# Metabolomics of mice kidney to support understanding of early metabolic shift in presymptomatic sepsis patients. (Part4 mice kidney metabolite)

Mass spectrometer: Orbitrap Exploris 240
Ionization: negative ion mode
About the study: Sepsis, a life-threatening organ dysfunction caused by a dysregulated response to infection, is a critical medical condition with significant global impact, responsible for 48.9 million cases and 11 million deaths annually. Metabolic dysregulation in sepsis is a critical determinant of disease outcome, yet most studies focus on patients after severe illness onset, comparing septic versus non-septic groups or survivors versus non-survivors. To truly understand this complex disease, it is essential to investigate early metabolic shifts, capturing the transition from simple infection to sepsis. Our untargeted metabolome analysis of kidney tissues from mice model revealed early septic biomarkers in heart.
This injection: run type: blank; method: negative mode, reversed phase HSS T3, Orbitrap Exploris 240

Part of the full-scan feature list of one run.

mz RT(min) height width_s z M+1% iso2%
470.838 7.91 4.4e4 64 - - -
215.922 7.91 4.0e4 81 - - -
157.968 7.91 3.1e4 9 - - -
325.906 7.91 3.0e4 5 - - -
92.920 7.91 2.7e4 4 - - -
464.804 7.91 2.6e4 5 - - -
556.816 7.93 6.1e4 69 - - -
471.837 7.93 4.8e4 67 - - -
550.799 7.93 3.4e4 16 - - -
292.869 7.93 3.2e4 9 - - -
220.896 7.93 3.1e4 5 - - -
251.938 7.93 2.8e4 6 - - -
186.114 7.93 2.7e4 14 - - -
349.903 7.93 2.6e4 5 - - -
542.822 7.94 7.1e4 81 - - -
484.834 7.94 5.2e4 73 - - -
374.132 7.94 4.7e4 57 - - -
486.787 7.94 4.2e4 80 - - -
176.949 7.94 2.9e4 4 - - -
586.818 7.94 2.4e4 4 - - -
219.951 7.95 1.0e5 20 - - -
340.854 7.95 9.6e4 81 - - -
414.851 7.95 4.0e4 59 - - -
231.871 7.95 3.9e4 14 - - -
357.922 7.95 3.9e4 32 - - -
102.938 7.95 3.6e4 10 - - -
292.883 7.95 3.5e4 11 - - -
164.897 7.95 3.1e4 8 - - -
266.896 7.95 3.0e4 7 - - -
527.808 7.95 2.8e4 8 - - -
242.839 7.95 2.4e4 5 - - -
257.919 7.96 4.8e4 66 - - -
198.864 7.96 4.3e4 21 - - -
209.919 7.96 3.5e4 9 - - -
342.825 7.96 3.4e4 54 - - -
305.870 7.96 3.1e4 14 - - -
186.934 7.96 2.7e4 9 - - -
455.786 7.96 2.6e4 11 - - -
418.041 7.97 7.7e4 3 - - -
239.067 7.97 7.5e4 3 - - -
